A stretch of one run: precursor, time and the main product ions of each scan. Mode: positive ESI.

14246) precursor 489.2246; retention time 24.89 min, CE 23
ions = {489.2250: 100, 458.5176: 9, 424.9081: 8, 346.5829: 8, 407.5632: 7, 56.2852: 7, 73.5531: 6, 64.4771: 6}

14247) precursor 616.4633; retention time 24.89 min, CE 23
ions = {123.2507: 100, 179.0527: 94, 76.9032: 92, 105.6142: 90, 97.7850: 87}

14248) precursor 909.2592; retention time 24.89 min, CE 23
ions = {202.0656: 100, 625.6301: 63, 369.3947: 59, 376.3062: 59}

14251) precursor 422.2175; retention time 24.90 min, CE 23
ions = {51.5942: 100, 66.4685: 98, 53.8730: 97, 245.3588: 96, 87.6222: 96, 183.3499: 95, 366.8126: 93, 85.6555: 93, 222.8565: 90, 59.6047: 88, 259.6257: 87, 86.7476: 83}

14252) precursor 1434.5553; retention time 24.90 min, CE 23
ions = {1154.5875: 100, 165.8064: 96, 226.1494: 90, 736.2328: 84, 160.8725: 81, 524.3610: 79}

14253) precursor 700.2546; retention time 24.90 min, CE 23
ions = {287.0312: 100, 489.4244: 87, 333.1298: 73, 396.1799: 70}

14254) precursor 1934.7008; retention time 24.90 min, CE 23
ions = {435.3270: 100, 215.8304: 98, 1486.8036: 95, 1124.6985: 93, 1429.7764: 91, 1466.7701: 91, 532.3569: 88, 248.7444: 87, 184.0451: 84, 218.0570: 84, 187.9974: 81}

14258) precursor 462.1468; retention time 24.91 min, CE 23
ions = {52.0561: 100, 300.3538: 87, 167.8200: 85, 295.8568: 80, 55.0081: 72}

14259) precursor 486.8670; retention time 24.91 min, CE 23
ions = {331.7357: 100, 464.2107: 92, 404.8910: 89, 118.0874: 83}

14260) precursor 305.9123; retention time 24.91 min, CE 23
ions = {190.1880: 100, 299.8112: 95, 92.1203: 94, 192.8419: 91, 91.9727: 91, 222.1433: 87}

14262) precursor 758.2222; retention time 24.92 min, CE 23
ions = {299.0619: 100, 429.0887: 78, 503.1065: 56, 355.0702: 49, 415.0374: 49, 359.0287: 46, 281.0507: 40, 239.0950: 23, 221.0845: 21, 149.0450: 13, 295.1031: 10, 758.2274: 9, 225.0440: 9, 341.0178: 9, 167.0558: 8, 294.9915: 5, 369.4362: 5, 392.2747: 5}

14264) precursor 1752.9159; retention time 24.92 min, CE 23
ions = {330.9543: 100, 1748.4973: 100, 1164.9528: 96, 1314.9113: 96, 153.5822: 93, 150.3365: 87, 202.8312: 87, 165.4669: 82}

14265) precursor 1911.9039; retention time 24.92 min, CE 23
ions = {208.1085: 100, 256.2726: 90, 193.4635: 86, 290.6094: 81}

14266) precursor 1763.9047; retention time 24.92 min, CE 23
ions = {228.8689: 100, 1753.5110: 96, 228.2106: 95, 258.0406: 95, 962.8809: 94, 618.9683: 83, 363.2816: 81, 194.1166: 80}

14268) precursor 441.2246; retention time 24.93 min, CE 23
ions = {441.2245: 100, 110.0902: 5}

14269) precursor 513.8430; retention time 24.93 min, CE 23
ions = {323.8171: 100, 152.6217: 92, 89.4399: 88, 67.5702: 86, 85.7821: 84, 81.0290: 84, 107.6534: 83, 68.2147: 77}

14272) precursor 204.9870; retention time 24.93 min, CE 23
ions = {204.9868: 100, 88.9782: 21}

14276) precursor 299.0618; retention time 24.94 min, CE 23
ions = {299.0621: 100, 146.1309: 46, 233.7829: 43}

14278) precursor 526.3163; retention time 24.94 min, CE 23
ions = {418.6747: 100, 88.9783: 76, 152.1785: 74, 244.2974: 74, 93.0487: 68, 157.8772: 67}

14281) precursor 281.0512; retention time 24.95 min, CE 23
ions = {281.0510: 100, 187.2124: 48, 142.1293: 41, 137.0398: 40, 111.8936: 39}

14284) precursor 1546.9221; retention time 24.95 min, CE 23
ions = {1015.7126: 100, 640.8633: 93, 982.0213: 93, 338.0904: 89, 683.5160: 87, 357.8596: 86, 669.4573: 86, 520.2319: 85, 544.6696: 84, 198.0041: 75}

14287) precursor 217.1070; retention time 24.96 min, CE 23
ions = {217.1065: 100, 155.0702: 26}

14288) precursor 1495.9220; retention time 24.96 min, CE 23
ions = {202.0888: 100, 1080.9763: 82, 897.2449: 76, 338.1641: 70, 440.9631: 67}

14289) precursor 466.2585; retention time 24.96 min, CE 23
ions = {202.0656: 100, 166.0081: 79, 228.9331: 76, 188.0163: 71, 103.8623: 66, 102.9604: 64, 157.9201: 64, 96.1043: 59}

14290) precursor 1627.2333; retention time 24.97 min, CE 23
ions = {202.0889: 100, 1353.6816: 61, 453.6259: 58, 416.7404: 54, 161.2789: 54, 202.2482: 53}

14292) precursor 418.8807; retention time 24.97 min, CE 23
ions = {202.0890: 100, 282.9045: 70, 62.9267: 57, 260.0340: 52, 267.1711: 51, 391.1776: 51}

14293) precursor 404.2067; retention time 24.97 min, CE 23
ions = {54.9003: 100, 71.9572: 94, 52.0055: 93, 115.0388: 93, 305.2390: 91, 54.8983: 81, 108.9263: 80}

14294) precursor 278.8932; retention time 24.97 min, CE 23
ions = {202.0889: 100, 111.1167: 60, 80.8825: 55}

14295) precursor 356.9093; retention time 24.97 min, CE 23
ions = {67.0974: 100, 225.7975: 95, 148.8523: 90, 141.0437: 90, 57.9167: 88}

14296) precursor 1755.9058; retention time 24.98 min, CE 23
ions = {202.0888: 100, 1594.3584: 76, 784.9697: 71, 1314.0704: 68, 854.1884: 60, 180.2237: 60, 341.8037: 58, 264.3794: 56, 1244.9633: 56, 646.6459: 56, 372.4187: 52, 611.4543: 51}

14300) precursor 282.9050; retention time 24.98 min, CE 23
ions = {88.9782: 100, 254.0212: 81, 245.0690: 76, 183.0959: 73, 184.0980: 66}

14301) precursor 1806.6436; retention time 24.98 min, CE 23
ions = {202.0888: 100, 203.8663: 55, 203.9224: 54, 266.5115: 53, 397.2798: 49, 167.3408: 49, 204.2797: 48, 281.5952: 47}

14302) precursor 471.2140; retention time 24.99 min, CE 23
ions = {471.2148: 100, 125.9275: 18, 295.7047: 17, 153.1296: 17, 121.8824: 17, 53.9458: 16, 84.9370: 16}

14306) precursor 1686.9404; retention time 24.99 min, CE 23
ions = {202.0888: 100, 207.2660: 66, 942.5253: 57, 1281.2139: 56, 1278.9110: 55, 703.2977: 54, 529.2148: 54, 1295.2666: 53, 602.2832: 50, 350.7233: 50}

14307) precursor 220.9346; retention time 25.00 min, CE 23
ions = {90.9765: 100, 111.1661: 21, 86.8158: 18, 98.7595: 17, 77.7586: 16, 51.2899: 16, 68.8427: 15}

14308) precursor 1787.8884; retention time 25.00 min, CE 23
ions = {202.0889: 100, 1224.8999: 63, 234.7537: 62, 319.4357: 56, 158.1362: 53}

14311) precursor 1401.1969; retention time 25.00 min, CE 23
ions = {1282.9720: 100, 418.4872: 97, 172.9187: 92, 220.9514: 86, 254.9060: 84, 440.3624: 83, 619.4857: 83}

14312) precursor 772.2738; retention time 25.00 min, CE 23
ions = {731.6110: 100, 431.9609: 97, 85.9871: 94, 159.2049: 93, 216.7864: 89, 231.1670: 84, 239.0948: 80}

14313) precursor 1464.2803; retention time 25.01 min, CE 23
ions = {691.8982: 100, 579.7716: 84, 386.1494: 84, 201.2514: 79, 392.0006: 78}

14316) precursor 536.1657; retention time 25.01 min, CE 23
ions = {299.0612: 100, 503.1070: 39, 415.0360: 38, 281.0516: 35, 203.8687: 33, 197.9996: 28, 133.9803: 27, 166.9397: 27}

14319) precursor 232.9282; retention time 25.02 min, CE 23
ions = {132.0728: 100, 85.0437: 95, 151.0437: 94}

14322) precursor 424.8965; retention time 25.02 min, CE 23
ions = {74.0469: 100, 186.9216: 89, 91.8976: 79}

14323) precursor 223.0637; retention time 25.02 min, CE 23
ions = {223.0638: 100, 202.0658: 21, 97.0681: 14, 200.0192: 14, 136.0253: 14, 219.9166: 11}

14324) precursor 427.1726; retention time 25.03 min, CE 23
ions = {427.1710: 100, 50.0191: 19, 189.8847: 18, 138.0317: 18, 369.7483: 17, 65.0069: 17}

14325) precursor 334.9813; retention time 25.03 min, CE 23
ions = {205.0227: 100, 294.8767: 89, 234.7946: 77, 139.9676: 69, 204.8840: 69, 150.1122: 68, 254.0003: 67}

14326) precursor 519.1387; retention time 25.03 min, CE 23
ions = {415.0371: 100, 70.0728: 63, 299.0618: 60, 278.3226: 50, 88.0740: 48, 119.9916: 48, 81.0151: 47, 99.8694: 43}

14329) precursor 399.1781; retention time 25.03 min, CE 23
ions = {399.1778: 100, 296.0262: 3, 54.9625: 3, 367.9682: 3, 282.9741: 2, 133.9105: 2}

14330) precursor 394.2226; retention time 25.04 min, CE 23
ions = {70.2540: 100, 188.7271: 97, 79.2833: 93, 68.8976: 92, 72.7152: 90, 85.1991: 87, 160.2979: 80, 94.4920: 78, 60.3901: 76, 91.0859: 75}

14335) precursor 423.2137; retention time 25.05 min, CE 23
ions = {423.2138: 100, 281.9067: 12, 131.0731: 9, 60.8936: 8, 241.2960: 8, 85.0194: 8}

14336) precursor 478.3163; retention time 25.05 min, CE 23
ions = {261.7106: 100, 151.1789: 99, 117.9513: 95, 61.0829: 90}

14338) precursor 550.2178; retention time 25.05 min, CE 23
ions = {122.9816: 100, 174.8678: 93, 488.8271: 93, 77.0638: 90, 351.8058: 86, 61.9009: 83}

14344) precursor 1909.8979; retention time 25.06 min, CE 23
ions = {318.6244: 100, 1340.5308: 93, 425.1142: 84, 160.7675: 81, 212.3301: 80, 576.0970: 80, 682.2064: 79, 507.7939: 78, 1230.7507: 76, 283.3372: 70}

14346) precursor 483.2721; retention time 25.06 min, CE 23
ions = {328.3467: 100, 459.2344: 93, 241.2428: 93, 459.4709: 91, 297.2526: 86}

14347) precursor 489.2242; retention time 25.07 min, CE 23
ions = {489.2251: 100, 314.1971: 7, 96.0786: 6, 73.9535: 6}

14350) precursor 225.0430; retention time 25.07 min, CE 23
ions = {225.0428: 100, 202.0657: 49, 96.0870: 27, 74.0241: 26, 58.0706: 26, 105.9009: 24}

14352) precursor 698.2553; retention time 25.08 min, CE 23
ions = {239.0956: 100, 369.1240: 97, 295.1022: 93, 529.9901: 72, 590.4310: 72, 417.1121: 71, 107.9671: 71, 221.0842: 65, 644.6069: 62, 217.9673: 60, 332.2480: 60}

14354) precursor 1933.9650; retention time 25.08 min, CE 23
ions = {161.4840: 100, 153.7683: 86, 987.5804: 83, 459.8543: 82, 946.2231: 80, 498.8862: 78, 419.8375: 77, 592.3630: 76}

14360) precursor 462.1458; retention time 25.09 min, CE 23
ions = {124.9932: 100, 264.8731: 98, 357.3138: 97, 399.0851: 92, 178.8760: 90, 459.9137: 89, 70.0286: 84, 239.7737: 84}

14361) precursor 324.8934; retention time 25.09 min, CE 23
ions = {68.9118: 100, 54.9460: 92, 77.9296: 90}

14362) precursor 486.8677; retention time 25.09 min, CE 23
ions = {262.0218: 100, 156.2666: 100, 96.3249: 100, 112.4307: 94, 84.7836: 90, 143.3935: 88, 72.9141: 88}

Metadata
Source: Homo sapiens
Mass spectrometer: Thermo Orbitrap Exploris 240
Time: 72 hours post infection
Strain: HFF-hTERT fibroblasts
Treatment: HCMV infection (TB40/E-GFP)
Material: cultured fibroblast cells
Sample: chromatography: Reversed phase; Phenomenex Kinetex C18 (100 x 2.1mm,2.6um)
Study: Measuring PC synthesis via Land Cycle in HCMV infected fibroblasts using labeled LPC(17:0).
